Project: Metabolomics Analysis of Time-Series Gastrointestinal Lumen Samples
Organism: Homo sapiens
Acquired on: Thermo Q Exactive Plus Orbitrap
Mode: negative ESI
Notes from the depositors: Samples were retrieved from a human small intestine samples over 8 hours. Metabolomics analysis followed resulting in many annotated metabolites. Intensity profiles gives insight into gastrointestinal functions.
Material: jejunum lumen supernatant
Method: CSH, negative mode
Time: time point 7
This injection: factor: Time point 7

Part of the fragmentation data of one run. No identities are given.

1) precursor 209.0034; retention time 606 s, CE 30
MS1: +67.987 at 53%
strong (>30%): 127.000
medium (5-30%): 84.989 141.015
weak (<5%): 76.969 99.005 127.036 128.059 166.984 191.055 200.141

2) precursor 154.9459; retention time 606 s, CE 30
strong (>30%): 154.946
medium (5-30%): 72.992
weak (<5%): 73.028 80.005

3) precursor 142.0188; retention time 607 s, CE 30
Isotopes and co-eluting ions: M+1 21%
strong (>30%): 76.584 77.460 85.987 101.289 128.635 133.841

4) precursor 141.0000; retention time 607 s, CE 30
strong (>30%): 77.240 79.332 83.852 136.708

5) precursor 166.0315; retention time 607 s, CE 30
strong (>30%): 76.968 123.034 148.021

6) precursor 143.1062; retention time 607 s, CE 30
strong (>30%): 143.106
medium (5-30%): 71.867 88.261 100.430 111.227 129.946

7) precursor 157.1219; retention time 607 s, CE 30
strong (>30%): 75.007 113.925 157.122
medium (5-30%): 98.938
weak (<5%): 89.023 93.052 113.096

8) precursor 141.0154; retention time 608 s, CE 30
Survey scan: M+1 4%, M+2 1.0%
strong (>30%): 84.534 89.435 100.154 109.740

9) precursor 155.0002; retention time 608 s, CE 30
strong (>30%): 72.992
medium (5-30%): 73.028 94.979 117.113

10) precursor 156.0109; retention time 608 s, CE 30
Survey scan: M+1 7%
strong (>30%): 92.049 156.011
weak (<5%): 78.972 79.980

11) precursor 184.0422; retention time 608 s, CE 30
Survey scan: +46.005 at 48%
strong (>30%): 184.042
medium (5-30%): 76.969 166.032
weak (<5%): 94.979 182.027

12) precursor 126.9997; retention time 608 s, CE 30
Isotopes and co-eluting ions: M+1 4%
strong (>30%): 73.512 117.637

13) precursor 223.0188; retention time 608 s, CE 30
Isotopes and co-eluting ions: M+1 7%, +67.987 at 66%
strong (>30%): 141.015
weak (<5%): 99.005 141.052

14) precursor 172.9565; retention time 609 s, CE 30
strong (>30%): 154.946
medium (5-30%): 172.956
weak (<5%): 76.968

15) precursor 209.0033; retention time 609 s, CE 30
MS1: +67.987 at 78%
strong (>30%): 127.000
medium (5-30%): 141.015
weak (<5%): 76.969 83.016 84.989 94.979 99.005 127.036 159.830 191.056

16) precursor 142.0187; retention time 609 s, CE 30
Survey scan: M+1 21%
strong (>30%): 71.483 91.319 108.657 127.501

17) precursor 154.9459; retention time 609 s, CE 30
strong (>30%): 154.946
medium (5-30%): 72.992
weak (<5%): 73.028 76.037 94.979 111.079

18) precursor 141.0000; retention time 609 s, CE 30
strong (>30%): 85.467 117.032 136.863

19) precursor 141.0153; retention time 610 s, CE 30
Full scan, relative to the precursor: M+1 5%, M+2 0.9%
strong (>30%): 113.471 136.178

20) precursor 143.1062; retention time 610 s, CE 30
strong (>30%): 143.106
medium (5-30%): 74.136 95.470 104.587 132.653

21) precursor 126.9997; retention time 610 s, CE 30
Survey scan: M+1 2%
strong (>30%): 71.993 72.524 96.881

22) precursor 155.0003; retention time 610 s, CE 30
strong (>30%): 72.992
medium (5-30%): 73.028

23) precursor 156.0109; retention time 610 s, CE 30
strong (>30%): 92.049 156.011
weak (<5%): 78.972 79.979

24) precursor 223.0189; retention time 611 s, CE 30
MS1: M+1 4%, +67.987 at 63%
strong (>30%): 141.015
medium (5-30%): 99.005
weak (<5%): 141.051

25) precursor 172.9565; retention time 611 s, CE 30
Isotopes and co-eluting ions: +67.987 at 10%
strong (>30%): 154.946
medium (5-30%): 172.956

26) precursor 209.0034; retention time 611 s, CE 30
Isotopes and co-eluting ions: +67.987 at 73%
strong (>30%): 127.000
medium (5-30%): 141.016 166.981
weak (<5%): 76.969 84.989 99.005 127.035 191.055

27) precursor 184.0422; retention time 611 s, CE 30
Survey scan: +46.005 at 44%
strong (>30%): 184.042
medium (5-30%): 166.031
weak (<5%): 76.968 78.984 94.979 109.875 117.933 117.983 182.026

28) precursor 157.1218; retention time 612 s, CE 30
strong (>30%): 113.925 157.122
medium (5-30%): 75.007 89.023 93.052 98.938
weak (<5%): 113.096 134.979

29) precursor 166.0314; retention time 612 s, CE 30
strong (>30%): 88.867 166.031

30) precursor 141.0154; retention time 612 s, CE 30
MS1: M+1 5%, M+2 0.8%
strong (>30%): 72.843 92.329 94.081 116.936 130.503

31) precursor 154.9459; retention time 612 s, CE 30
strong (>30%): 154.946
medium (5-30%): 72.992
weak (<5%): 73.028 94.979 96.958

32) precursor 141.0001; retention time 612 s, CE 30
strong (>30%): 99.005 139.223 139.424

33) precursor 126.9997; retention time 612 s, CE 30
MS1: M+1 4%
strong (>30%): 73.977 76.950 79.940 98.111 100.927 102.134 104.103 107.992 114.134 122.998

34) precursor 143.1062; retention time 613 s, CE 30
strong (>30%): 143.024 143.106
medium (5-30%): 143.035

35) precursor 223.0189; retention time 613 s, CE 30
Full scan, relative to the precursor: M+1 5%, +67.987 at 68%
strong (>30%): 141.015
medium (5-30%): 99.005
weak (<5%): 141.051

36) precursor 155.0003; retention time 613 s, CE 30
strong (>30%): 72.992
medium (5-30%): 73.028 79.081 83.883 141.178 154.999

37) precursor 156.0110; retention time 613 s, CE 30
strong (>30%): 92.049 156.011
weak (<5%): 78.972 79.979

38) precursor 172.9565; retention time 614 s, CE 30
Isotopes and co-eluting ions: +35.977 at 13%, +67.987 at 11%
strong (>30%): 154.946
medium (5-30%): 172.956

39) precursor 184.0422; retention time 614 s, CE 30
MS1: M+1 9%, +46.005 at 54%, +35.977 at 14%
strong (>30%): 184.042
medium (5-30%): 76.968 166.031
weak (<5%): 78.984 94.979 164.016 182.026

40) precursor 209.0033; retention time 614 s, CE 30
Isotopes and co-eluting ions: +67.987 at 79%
strong (>30%): 127.000
medium (5-30%): 141.015
weak (<5%): 76.968 84.989 94.979 127.037 166.981 190.837

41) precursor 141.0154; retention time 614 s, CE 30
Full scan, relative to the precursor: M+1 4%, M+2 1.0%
strong (>30%): 73.968 83.042 84.940 87.981 88.105 96.076 111.035 123.967 124.835 139.090

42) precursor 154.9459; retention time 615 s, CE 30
strong (>30%): 154.946
medium (5-30%): 72.992
weak (<5%): 73.028 104.889 142.089

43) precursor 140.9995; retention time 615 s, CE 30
strong (>30%): 72.006 82.888 89.864 94.860 104.019 104.946 117.903 135.112 136.057 137.892

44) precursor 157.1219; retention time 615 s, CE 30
strong (>30%): 75.007 113.925 157.122
medium (5-30%): 89.023 98.937
weak (<5%): 93.053 113.096

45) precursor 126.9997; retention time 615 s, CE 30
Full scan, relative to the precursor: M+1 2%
strong (>30%): 104.039

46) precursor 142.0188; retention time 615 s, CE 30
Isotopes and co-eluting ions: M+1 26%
strong (>30%): 142.040

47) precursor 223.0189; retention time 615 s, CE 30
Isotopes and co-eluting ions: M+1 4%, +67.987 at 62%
strong (>30%): 141.015
weak (<5%): 99.005 141.051

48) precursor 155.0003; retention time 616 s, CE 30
strong (>30%): 72.992
medium (5-30%): 73.028 87.007

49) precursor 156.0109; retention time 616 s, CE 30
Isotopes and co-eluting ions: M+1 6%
strong (>30%): 92.049 156.011
weak (<5%): 78.972 79.980

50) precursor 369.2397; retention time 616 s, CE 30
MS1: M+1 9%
strong (>30%): 76.920 77.793 117.781 130.415 203.094

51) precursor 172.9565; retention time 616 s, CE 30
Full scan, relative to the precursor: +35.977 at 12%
strong (>30%): 154.946
medium (5-30%): 172.956

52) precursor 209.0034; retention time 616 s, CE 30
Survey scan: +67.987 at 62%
strong (>30%): 127.000
medium (5-30%): 141.016
weak (<5%): 76.968 84.989 99.005 127.037 166.983

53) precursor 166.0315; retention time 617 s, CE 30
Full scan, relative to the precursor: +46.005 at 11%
strong (>30%): 92.484 96.474 99.062 148.021

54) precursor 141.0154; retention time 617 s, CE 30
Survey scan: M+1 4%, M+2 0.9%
strong (>30%): 110.893 136.977

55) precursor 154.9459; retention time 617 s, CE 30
strong (>30%): 154.946
medium (5-30%): 72.992
weak (<5%): 73.028 152.123

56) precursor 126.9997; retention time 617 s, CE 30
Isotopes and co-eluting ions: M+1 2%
strong (>30%): 73.536 89.918 119.670

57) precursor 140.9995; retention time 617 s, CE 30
strong (>30%): 70.934 77.292 87.227 118.875

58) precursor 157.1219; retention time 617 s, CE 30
strong (>30%): 113.925 157.122
medium (5-30%): 75.007 89.023 93.053 98.938
weak (<5%): 70.883 113.096 134.944

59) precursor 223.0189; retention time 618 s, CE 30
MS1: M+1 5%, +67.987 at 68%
strong (>30%): 141.015
medium (5-30%): 99.005
weak (<5%): 141.052

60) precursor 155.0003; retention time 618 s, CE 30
strong (>30%): 72.991
medium (5-30%): 73.028 151.050

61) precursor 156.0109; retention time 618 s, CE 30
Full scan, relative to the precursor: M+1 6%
strong (>30%): 92.049 156.011
weak (<5%): 78.972

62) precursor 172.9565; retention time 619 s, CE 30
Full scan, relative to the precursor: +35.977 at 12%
strong (>30%): 154.946
medium (5-30%): 172.957
weak (<5%): 76.968

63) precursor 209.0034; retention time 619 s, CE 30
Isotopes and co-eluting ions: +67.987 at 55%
strong (>30%): 127.000
medium (5-30%): 141.015
weak (<5%): 84.989 127.036 166.982 191.055

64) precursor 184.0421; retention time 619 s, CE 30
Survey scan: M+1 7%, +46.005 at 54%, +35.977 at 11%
strong (>30%): 184.042
medium (5-30%): 76.968 166.032
weak (<5%): 78.984 94.979 131.935 182.026

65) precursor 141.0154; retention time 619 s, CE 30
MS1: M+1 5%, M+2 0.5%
strong (>30%): 80.137 94.849 96.078 132.773

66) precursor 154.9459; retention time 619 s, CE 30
strong (>30%): 154.946
medium (5-30%): 72.992
weak (<5%): 73.028 87.007

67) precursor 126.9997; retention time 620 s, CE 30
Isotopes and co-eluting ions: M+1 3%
strong (>30%): 100.677

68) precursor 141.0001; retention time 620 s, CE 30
strong (>30%): 76.327 97.148 109.632 110.241 117.943

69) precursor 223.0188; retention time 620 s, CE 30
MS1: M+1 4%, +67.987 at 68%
strong (>30%): 141.015
weak (<5%): 99.005 141.052

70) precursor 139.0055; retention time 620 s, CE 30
strong (>30%): 96.958 139.006
medium (5-30%): 78.636 86.393 94.357 95.397

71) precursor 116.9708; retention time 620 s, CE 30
strong (>30%): 74.871 76.834 99.924

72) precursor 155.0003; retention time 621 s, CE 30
strong (>30%): 72.991
medium (5-30%): 91.024 135.162

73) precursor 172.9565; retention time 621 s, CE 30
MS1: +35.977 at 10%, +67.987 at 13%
strong (>30%): 154.946
medium (5-30%): 172.956
weak (<5%): 76.968

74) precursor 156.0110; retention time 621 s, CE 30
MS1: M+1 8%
strong (>30%): 92.049 156.011
weak (<5%): 78.972 79.980

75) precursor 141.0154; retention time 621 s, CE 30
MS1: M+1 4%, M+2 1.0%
strong (>30%): 92.759

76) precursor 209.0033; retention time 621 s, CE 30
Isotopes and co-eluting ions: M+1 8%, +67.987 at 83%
strong (>30%): 127.000
medium (5-30%): 141.015
weak (<5%): 76.969 84.989 105.024 143.048 166.983 191.056 191.950

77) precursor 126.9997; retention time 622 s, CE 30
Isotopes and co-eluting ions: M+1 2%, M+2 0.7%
strong (>30%): 81.784 82.557 113.485

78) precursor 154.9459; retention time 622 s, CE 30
strong (>30%): 154.946
medium (5-30%): 72.992
weak (<5%): 73.028 95.049 104.952 118.099 119.900

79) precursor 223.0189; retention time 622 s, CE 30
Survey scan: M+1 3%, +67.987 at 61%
strong (>30%): 141.015
weak (<5%): 99.005 141.052

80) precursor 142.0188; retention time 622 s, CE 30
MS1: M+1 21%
strong (>30%): 100.243

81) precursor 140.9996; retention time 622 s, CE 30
strong (>30%): 87.906 88.875

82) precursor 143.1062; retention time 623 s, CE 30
strong (>30%): 143.107
medium (5-30%): 87.245 96.402 101.420 108.249 111.552

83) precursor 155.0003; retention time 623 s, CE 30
strong (>30%): 72.992
medium (5-30%): 73.028 99.074 143.899

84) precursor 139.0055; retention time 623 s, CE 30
strong (>30%): 96.959 139.005
weak (<5%): 72.964 132.042

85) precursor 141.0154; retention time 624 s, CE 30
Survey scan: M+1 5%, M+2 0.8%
strong (>30%): 73.969 81.210 100.107 108.819 118.819 138.193

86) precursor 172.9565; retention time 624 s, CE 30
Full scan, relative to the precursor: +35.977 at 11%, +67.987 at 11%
strong (>30%): 154.946
medium (5-30%): 172.957
weak (<5%): 76.968

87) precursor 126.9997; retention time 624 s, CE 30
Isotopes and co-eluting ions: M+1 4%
strong (>30%): 95.802 118.855

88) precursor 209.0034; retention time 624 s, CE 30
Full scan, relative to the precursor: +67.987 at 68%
strong (>30%): 127.000
medium (5-30%): 141.015
weak (<5%): 76.969 84.989 99.005 121.839 141.053 153.143 157.964 191.056

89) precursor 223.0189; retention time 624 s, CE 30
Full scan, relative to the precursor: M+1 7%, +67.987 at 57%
strong (>30%): 141.015
weak (<5%): 99.005 141.050

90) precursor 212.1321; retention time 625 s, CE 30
strong (>30%): 92.049 141.000 146.096 148.112
medium (5-30%): 136.042 156.011

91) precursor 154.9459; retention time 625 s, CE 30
strong (>30%): 154.946
medium (5-30%): 72.992
weak (<5%): 73.028 125.908 152.025

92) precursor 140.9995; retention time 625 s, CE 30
strong (>30%): 72.751 116.917

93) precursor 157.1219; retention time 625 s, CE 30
strong (>30%): 75.007 113.925 157.122
medium (5-30%): 89.023 93.052 98.938
weak (<5%): 94.101 113.096 114.933

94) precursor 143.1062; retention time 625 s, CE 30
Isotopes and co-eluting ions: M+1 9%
strong (>30%): 143.024 143.106

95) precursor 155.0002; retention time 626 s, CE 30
strong (>30%): 72.992
medium (5-30%): 73.028 85.088 103.917 113.060

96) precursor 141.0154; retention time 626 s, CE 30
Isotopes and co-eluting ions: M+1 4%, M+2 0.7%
strong (>30%): 70.189 73.041 85.406 95.442 101.364 101.511 102.023 137.349

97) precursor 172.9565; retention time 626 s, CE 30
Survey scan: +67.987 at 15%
strong (>30%): 154.946
medium (5-30%): 172.957

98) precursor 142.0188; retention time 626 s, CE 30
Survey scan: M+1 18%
strong (>30%): 96.594

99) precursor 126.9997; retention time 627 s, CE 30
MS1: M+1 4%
strong (>30%): 113.653 117.368

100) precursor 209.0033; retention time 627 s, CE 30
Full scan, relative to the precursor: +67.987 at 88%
strong (>30%): 127.000
medium (5-30%): 141.015
weak (<5%): 84.989 127.036 166.982 191.056 201.242
